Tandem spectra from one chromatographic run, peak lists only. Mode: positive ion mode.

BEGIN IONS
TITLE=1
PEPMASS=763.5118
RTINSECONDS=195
309.2096 10
327.2182 5
345.2468 2
383.2473 8
401.2584 8
419.2227 7
475.2925 1
479.3104 1
580.4086 1
616.4241 2
635.4933 14
653.5024 17
690.4641 5
703.4417 2
704.3969 1
705.4584 2
727.5388 17
763.5138 100
END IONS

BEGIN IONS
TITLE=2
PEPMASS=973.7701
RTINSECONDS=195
437.2528 3
615.4631 10
629.4794 9
633.4738 2
689.4993 88
707.5081 2
913.7396 5
931.7531 2
973.7715 100
END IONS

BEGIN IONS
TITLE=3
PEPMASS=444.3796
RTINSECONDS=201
59.0624 95
310.2114 3
311.2939 4
323.2272 3
324.2286 10
342.2377 4
399.2482 2
409.3696 2
444.3786 100
END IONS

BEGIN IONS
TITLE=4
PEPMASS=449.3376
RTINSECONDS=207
59.0626 100
99.0811 3
361.3059 2
389.2619 2
389.8663 7
417.2917 9
431.3531 5
431.3854 5
449.3319 51
END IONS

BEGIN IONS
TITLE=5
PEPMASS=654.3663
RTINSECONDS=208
353.1862 7
525.1779 3
525.2109 4
581.2448 7
581.2776 14
635.2810 2
637.3061 56
637.3374 100
654.3676 16
END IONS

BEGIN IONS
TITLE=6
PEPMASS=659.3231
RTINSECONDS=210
199.1240 2
599.1822 4
599.2823 2
599.4688 2
650.9762 2
659.3232 100
END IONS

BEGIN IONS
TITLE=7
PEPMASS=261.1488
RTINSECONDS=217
98.9752 100
99.9785 14
116.9874 4
140.0012 21
140.9589 5
141.0062 23
141.0403 5
158.9946 9
159.0300 24
159.9990 15
160.0340 30
177.0067 4
177.0429 4
178.0466 4
200.0600 4
201.0605 11
218.1903 5
220.0930 12
END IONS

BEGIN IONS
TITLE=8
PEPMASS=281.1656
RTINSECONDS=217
57.0713 3
97.1024 2
98.9750 4
100.9739 3
121.0275 6
122.0320 5
123.0345 4
149.0223 59
150.0255 100
151.0271 96
179.1467 3
206.0877 5
207.0928 17
263.2386 2
281.1664 18
END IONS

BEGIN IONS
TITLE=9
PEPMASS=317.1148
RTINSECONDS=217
98.9751 16
136.9199 8
154.9298 12
172.9445 9
198.9636 4
214.9514 17
232.9559 3
256.9641 100
257.2487 3
259.9198 3
274.9750 20
274.9934 5
317.1182 72
END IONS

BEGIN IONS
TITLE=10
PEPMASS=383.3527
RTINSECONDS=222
57.0729 5
67.0591 7
81.0695 5
109.1007 33
127.1115 10
137.1346 9
218.9555 6
239.2340 5
300.1833 8
301.1400 100
305.3161 3
315.3006 3
322.9893 7
323.2211 7
323.2909 6
351.2921 7
365.3050 3
365.3477 10
END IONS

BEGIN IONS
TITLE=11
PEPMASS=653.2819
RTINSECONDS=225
329.0953 3
353.0003 2
385.1598 1
409.0641 4
413.2672 1
485.0937 2
541.1528 13
593.3939 2
597.2194 29
597.2982 3
651.1799 1
653.2814 100
END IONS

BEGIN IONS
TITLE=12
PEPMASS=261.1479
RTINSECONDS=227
98.9753 100
99.9781 33
140.0008 44
141.0058 19
141.0392 9
158.9941 12
159.0162 7
159.0317 22
159.0758 10
159.9987 13
160.0338 13
177.0076 5
177.0449 10
178.0079 5
178.0475 9
200.0569 5
201.0614 22
219.0706 7
END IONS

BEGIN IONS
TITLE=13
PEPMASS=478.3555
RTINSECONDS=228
88.0761 9
88.1123 100
478.3539 11
END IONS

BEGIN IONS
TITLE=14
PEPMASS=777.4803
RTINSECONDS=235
163.1090 9
179.1053 19
217.1577 8
219.1734 70
346.1741 5
468.2126 8
524.2753 31
536.2015 3
564.3444 4
592.2582 5
630.3220 3
648.3257 44
686.3729 6
695.3994 4
704.3875 29
742.4481 10
759.4322 4
777.4774 100
END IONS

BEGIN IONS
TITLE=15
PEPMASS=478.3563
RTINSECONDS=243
88.0756 10
88.1122 100
478.3529 12
END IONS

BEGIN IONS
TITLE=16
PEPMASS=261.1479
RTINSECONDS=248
54.9861 6
98.9754 100
99.9787 26
116.9861 6
140.0006 25
140.9646 9
141.0038 19
141.0467 5
147.1063 4
158.9959 14
159.0315 19
159.9978 11
160.0353 27
177.0427 7
201.0273 10
201.0615 9
201.0958 6
202.1366 4
END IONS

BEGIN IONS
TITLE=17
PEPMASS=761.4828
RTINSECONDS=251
179.1059 4
184.0720 5
219.1736 100
632.3330 3
688.3890 3
744.4549 10
761.4867 89
END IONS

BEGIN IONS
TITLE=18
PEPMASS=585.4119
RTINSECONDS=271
119.0889 1
133.0862 1
159.1240 1
195.1184 1
199.1409 1
211.1487 1
235.0285 1
509.2400 1
511.3665 2
567.4905 1
585.4124 100
END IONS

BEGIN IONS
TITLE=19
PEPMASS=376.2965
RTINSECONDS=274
88.1103 3
98.9735 3
162.9457 8
214.9529 4
256.9635 100
262.2527 9
274.9754 25
292.9862 5
298.8926 4
302.1841 4
316.9012 4
317.0206 9
341.3064 8
347.2342 9
356.2391 53
359.3458 4
365.2465 5
376.2968 83
END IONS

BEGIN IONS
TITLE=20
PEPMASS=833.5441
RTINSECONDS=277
217.1568 2
219.1726 9
486.2230 3
490.4561 2
491.4628 3
498.2279 5
509.4816 2
524.2761 3
562.3322 3
592.2614 14
648.3263 9
650.5192 2
704.3882 11
742.4393 3
774.5079 2
798.5064 4
815.5643 6
833.5403 100
END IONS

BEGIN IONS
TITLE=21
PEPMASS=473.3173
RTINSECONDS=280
117.0113 3
147.0189 12
147.1157 5
165.0290 6
210.9911 3
229.0024 5
249.0675 12
287.0267 4
305.0323 5
305.1268 19
361.0956 15
361.1928 46
387.1500 2
413.2657 5
417.1574 100
417.2545 32
473.3164 43
END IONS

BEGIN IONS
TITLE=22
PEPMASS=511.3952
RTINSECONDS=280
59.0613 2
184.0741 1
249.0709 4
352.1751 5
391.3168 4
429.2350 4
433.4412 4
451.2401 5
511.3946 100
END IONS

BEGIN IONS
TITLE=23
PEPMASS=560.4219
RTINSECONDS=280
88.0777 2
88.1119 30
165.0851 1
185.0802 2
285.2398 1
441.3242 2
455.3349 2
473.3238 7
525.4167 2
560.4222 100
END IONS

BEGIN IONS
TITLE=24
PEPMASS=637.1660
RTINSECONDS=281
159.0815 9
223.0515 30
271.2085 14
277.1310 10
279.1161 22
297.1190 8
337.0344 8
433.1496 41
453.1217 31
469.1205 10
509.1818 40
525.1769 37
574.8905 14
581.1025 28
581.1252 11
581.2430 92
621.3082 100
637.1613 50
END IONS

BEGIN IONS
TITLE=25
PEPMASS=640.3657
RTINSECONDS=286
336.1793 2
337.1828 2
454.1265 3
455.1276 3
510.1874 9
511.1908 18
566.2501 4
567.2531 16
622.3131 3
623.3167 100
END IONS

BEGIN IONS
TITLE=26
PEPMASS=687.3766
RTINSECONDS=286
184.0725 9
500.4418 4
511.1895 3
627.3162 100
645.3289 76
646.2996 28
687.3798 15
END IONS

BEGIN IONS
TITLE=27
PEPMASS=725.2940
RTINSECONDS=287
184.0730 4
643.2903 100
666.4813 2
684.2345 32
725.2933 47
END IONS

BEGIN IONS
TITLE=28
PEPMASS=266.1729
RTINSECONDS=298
107.9716 3
121.0316 5
149.0226 66
150.0257 100
183.0554 2
206.0930 4
266.1734 83
END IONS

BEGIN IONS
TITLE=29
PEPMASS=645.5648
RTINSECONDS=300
88.1124 9
413.3079 2
615.4113 22
628.4134 20
645.5626 100
END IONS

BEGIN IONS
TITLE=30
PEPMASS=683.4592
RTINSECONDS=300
59.0626 7
86.0966 1
418.0152 1
500.4419 8
623.4564 2
624.4378 22
683.4656 100
END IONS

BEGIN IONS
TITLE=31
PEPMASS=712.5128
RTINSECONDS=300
88.1123 90
146.9812 6
526.4645 52
529.4819 22
625.4233 24
653.4622 100
END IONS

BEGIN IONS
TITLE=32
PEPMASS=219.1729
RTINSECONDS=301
54.9883 7
98.9755 100
115.0601 2
116.9858 5
119.0846 2
145.0995 2
158.9969 5
159.0322 21
161.0978 5
177.0409 2
177.0526 2
187.1111 4
195.0527 2
203.1404 13
219.1730 45
END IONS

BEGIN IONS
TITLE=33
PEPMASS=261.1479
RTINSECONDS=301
54.9870 9
98.9753 100
99.9787 30
140.0007 30
141.0066 29
159.0308 19
160.0371 15
160.0487 4
177.0048 10
200.9317 4
201.0627 9
END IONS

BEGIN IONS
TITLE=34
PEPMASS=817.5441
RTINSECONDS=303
163.1103 5
179.1052 5
184.0740 2
203.1447 1
219.1731 26
364.1880 2
470.2287 5
526.2921 3
526.4674 3
576.2747 8
582.3600 1
632.3310 20
688.3958 23
744.4592 10
758.5225 1
800.5073 3
800.5279 6
817.5491 100
END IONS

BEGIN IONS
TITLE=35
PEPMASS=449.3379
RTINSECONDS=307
59.0621 100
431.3606 4
431.3885 8
END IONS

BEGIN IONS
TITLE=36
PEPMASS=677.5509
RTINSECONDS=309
124.9991 2
184.0729 74
185.0758 29
186.0770 13
659.5394 3
677.5491 100
END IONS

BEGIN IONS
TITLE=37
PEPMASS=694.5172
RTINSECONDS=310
184.0723 1
280.2631 2
346.0121 1
448.7815 3
474.4664 11
475.4682 2
492.4765 11
493.4802 2
579.5329 1
610.3879 1
624.4069 1
628.4027 1
654.4170 4
655.4208 1
664.9795 10
665.4803 5
692.2830 1
694.5168 100
END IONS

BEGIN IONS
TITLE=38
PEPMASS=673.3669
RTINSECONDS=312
184.0734 100
END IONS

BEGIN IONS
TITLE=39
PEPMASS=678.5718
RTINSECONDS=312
124.9985 2
184.0720 100
185.0752 50
186.0765 47
187.0804 6
660.5452 4
676.3655 2
END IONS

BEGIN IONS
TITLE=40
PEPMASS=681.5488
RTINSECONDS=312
468.4733 2
474.4650 1
492.4760 1
498.4850 22
622.4777 34
681.5502 100
END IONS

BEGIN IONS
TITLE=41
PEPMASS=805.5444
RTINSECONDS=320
104.1069 3
540.4745 15
664.4663 30
723.5400 100
805.5447 88
END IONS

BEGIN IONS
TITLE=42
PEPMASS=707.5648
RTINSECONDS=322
184.0719 2
494.4920 2
500.4830 3
518.4914 2
524.5013 18
648.4940 30
677.9883 1
707.5662 100
END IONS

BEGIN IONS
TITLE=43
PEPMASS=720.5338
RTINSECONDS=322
184.0726 4
185.0748 1
280.2624 1
346.0106 1
461.7887 3
500.4816 10
501.4842 2
518.4929 9
519.4977 3
636.4028 1
654.4155 1
680.4320 4
681.4371 1
690.9973 5
691.4976 4
718.2065 2
718.7115 1
720.5339 100
END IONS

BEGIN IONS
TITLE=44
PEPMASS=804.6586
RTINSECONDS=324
104.1061 2
184.0719 13
185.0735 1
186.0781 1
413.2657 2
414.2679 2
540.4767 1
621.4827 6
664.4656 1
723.5419 4
724.5402 1
745.4741 5
775.0184 1
786.5940 1
799.5246 1
801.9725 1
803.0790 1
804.6593 100
END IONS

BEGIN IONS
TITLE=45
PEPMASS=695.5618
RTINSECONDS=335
482.4879 1
488.4821 2
506.4956 2
512.5001 17
636.4929 37
693.3181 1
693.3467 1
695.5666 100
END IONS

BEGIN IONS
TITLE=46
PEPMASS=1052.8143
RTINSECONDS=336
104.1075 1
146.9835 1
198.0887 1
506.4927 1
643.4666 7
643.4869 2
678.9903 1
679.4897 1
708.5273 13
708.5617 1
709.0357 2
711.5391 4
800.0959 4
802.5410 2
826.5385 1
1052.8062 100
END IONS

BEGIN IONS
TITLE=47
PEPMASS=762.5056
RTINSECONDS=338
184.0725 43
185.0755 2
310.3109 2
335.2563 3
337.2738 5
578.4788 2
579.4846 3
621.4860 73
703.4811 4
704.5189 2
749.5502 2
754.5344 2
762.5131 100
END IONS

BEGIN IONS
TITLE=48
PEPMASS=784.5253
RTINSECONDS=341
184.0718 41
185.0763 3
186.0757 4
203.1414 2
219.1728 100
467.2527 2
571.4680 2
593.4600 13
601.4720 15
643.5213 6
717.4415 6
725.4658 15
726.4969 3
776.5189 3
END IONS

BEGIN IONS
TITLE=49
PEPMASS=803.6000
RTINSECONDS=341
184.0725 36
203.1411 2
219.1733 100
220.1766 74
221.1798 17
619.4659 3
620.4710 15
730.4672 3
744.4627 14
786.5290 23
END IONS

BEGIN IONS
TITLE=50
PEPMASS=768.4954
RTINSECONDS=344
86.0971 1
124.9999 1
162.9552 3
184.0725 19
547.4705 1
569.4512 2
585.4241 1
627.5334 1
693.4457 1
709.4183 20
709.4992 1
752.5054 1
768.4928 100
END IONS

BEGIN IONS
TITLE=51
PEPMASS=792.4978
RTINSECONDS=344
184.0724 100
339.2886 4
490.2899 6
609.4322 2
609.4831 3
733.4163 12
733.4581 3
780.5433 2
792.4927 47
END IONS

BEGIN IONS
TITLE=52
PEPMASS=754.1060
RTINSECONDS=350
184.0723 100
185.0761 5
END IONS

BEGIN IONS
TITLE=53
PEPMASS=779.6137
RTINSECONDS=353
146.9816 4
184.0728 75
573.4892 2
574.4899 6
595.4691 3
596.4728 23
719.4570 2
720.4642 26
761.5830 2
779.6041 100
END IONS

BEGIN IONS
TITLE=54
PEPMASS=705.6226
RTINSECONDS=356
124.9995 4
184.0728 100
185.0757 53
186.0773 25
687.5690 6
703.3090 3
END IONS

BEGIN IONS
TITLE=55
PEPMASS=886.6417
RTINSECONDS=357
104.1068 1
184.0722 13
367.1377 1
621.4809 1
703.5716 17
745.4783 2
769.5527 1
804.5476 9
826.5338 1
828.5479 1
886.6379 100
END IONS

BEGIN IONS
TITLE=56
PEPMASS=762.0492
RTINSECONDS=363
164.0078 4
184.0723 6
478.3291 3
500.3179 4
502.3303 7
520.5141 2
573.4895 6
577.5170 2
579.4968 3
599.5038 6
621.4880 18
621.9214 2
703.4676 8
719.4633 6
725.5539 2
732.5004 3
760.0764 3
762.0454 100
END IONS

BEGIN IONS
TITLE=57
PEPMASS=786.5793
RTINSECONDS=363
184.0718 17
185.0745 4
186.0758 4
187.0798 1
603.4908 1
645.4843 4
726.5561 2
727.4676 2
728.5189 1
743.4589 2
767.5483 1
786.5863 100
END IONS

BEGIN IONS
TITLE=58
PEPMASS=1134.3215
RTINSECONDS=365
184.0733 2
692.5189 1
725.5559 5
726.5590 2
728.5291 1
735.5956 3
751.5714 11
752.5746 6
804.5565 2
1104.7845 1
1134.3265 100
END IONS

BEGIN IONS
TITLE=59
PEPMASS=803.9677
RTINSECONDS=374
146.9812 5
184.0729 12
313.2742 2
489.2367 2
599.5007 8
621.4836 100
745.4762 90
783.5729 3
801.9583 4
END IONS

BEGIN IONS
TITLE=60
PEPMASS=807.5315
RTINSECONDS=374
125.0001 5
184.0733 100
185.0761 34
804.9696 8
END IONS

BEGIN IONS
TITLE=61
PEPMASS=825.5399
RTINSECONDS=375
124.9977 5
184.0727 100
185.0755 21
623.4873 3
807.5724 21
825.5279 4
END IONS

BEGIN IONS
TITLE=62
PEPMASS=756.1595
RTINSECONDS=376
124.9998 2
184.0725 100
185.0760 8
738.5975 2
END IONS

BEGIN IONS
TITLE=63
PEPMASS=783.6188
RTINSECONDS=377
86.0974 3
124.9998 7
184.0725 100
185.0746 41
497.3433 2
781.0503 10
END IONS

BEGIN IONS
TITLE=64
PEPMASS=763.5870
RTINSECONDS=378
184.0720 11
185.0756 7
186.0767 8
187.0799 3
188.0824 1
579.5316 1
623.5029 20
761.1311 1
763.5838 100
END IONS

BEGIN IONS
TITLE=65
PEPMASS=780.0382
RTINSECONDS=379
146.9814 13
184.0723 13
465.2363 3
575.5023 21
597.4841 81
623.5046 2
721.4764 100
758.5645 3
759.5726 3
778.0377 3
780.0441 2
END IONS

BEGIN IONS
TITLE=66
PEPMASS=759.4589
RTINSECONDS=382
86.0980 4
125.0002 8
184.0728 100
184.9570 7
185.0749 33
497.3425 3
757.1290 11
END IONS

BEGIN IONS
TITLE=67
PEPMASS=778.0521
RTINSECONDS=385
125.0003 1
184.0730 63
478.3289 9
479.3332 3
502.3287 12
503.3327 6
575.5065 3
576.5037 2
579.5342 58
623.5013 3
637.5181 19
637.9228 2
649.4213 2
649.9218 5
664.2743 1
735.4249 3
737.4428 2
778.0447 100
END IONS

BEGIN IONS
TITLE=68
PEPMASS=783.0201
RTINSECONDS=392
184.0734 100
185.0756 12
781.0405 2
END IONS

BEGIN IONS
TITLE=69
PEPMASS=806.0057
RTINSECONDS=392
146.9813 8
184.0730 98
601.5176 16
623.5010 83
747.4931 100
784.5837 2
785.5858 3
803.9730 5
END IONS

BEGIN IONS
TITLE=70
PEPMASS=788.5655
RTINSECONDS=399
146.9818 5
184.0727 81
185.0760 31
186.0776 29
187.0802 7
605.4902 21
647.4992 11
729.4808 100
745.4781 8
786.0452 4
END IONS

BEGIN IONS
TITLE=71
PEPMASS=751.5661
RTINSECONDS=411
184.0728 4
203.1788 5
269.2242 4
270.2284 3
292.3008 4
293.3023 4
361.2730 64
362.2763 100
364.2615 4
365.2631 3
387.2895 10
388.2915 13
390.2765 59
391.2801 50
484.2832 5
485.2856 6
610.5262 41
733.5342 11
END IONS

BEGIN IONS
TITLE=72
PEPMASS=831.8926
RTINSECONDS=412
146.9814 5
184.0731 15
185.0776 3
341.3055 2
489.2359 3
627.5341 8
648.5652 7
649.5150 98
772.5629 9
773.5085 100
829.9037 3
END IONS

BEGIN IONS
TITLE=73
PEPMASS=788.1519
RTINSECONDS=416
124.9993 5
184.0727 100
185.0756 40
186.0772 15
786.0643 5
END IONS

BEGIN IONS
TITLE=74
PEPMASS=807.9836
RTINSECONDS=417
146.9807 11
184.0725 29
465.2396 2
603.5347 19
625.5168 84
651.5308 2
749.5096 100
786.5985 4
787.6030 4
805.9775 5
END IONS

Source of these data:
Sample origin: Homo sapiens
Study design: Serum lipidomics of patients with secondary progressive multiple sclerosis (SPMS) compared with benign multiple sclerosis (BMS). The aim is to find lipid biomarkers that distinguish SPMS from BMS. Pooled plasma, lipid standards and experiment pool runs serve as controls.
Preparation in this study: Serum lipid extraction.
Method: LC-QTOF positive mode
Clinical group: benign multiple sclerosis
Material: serum
Data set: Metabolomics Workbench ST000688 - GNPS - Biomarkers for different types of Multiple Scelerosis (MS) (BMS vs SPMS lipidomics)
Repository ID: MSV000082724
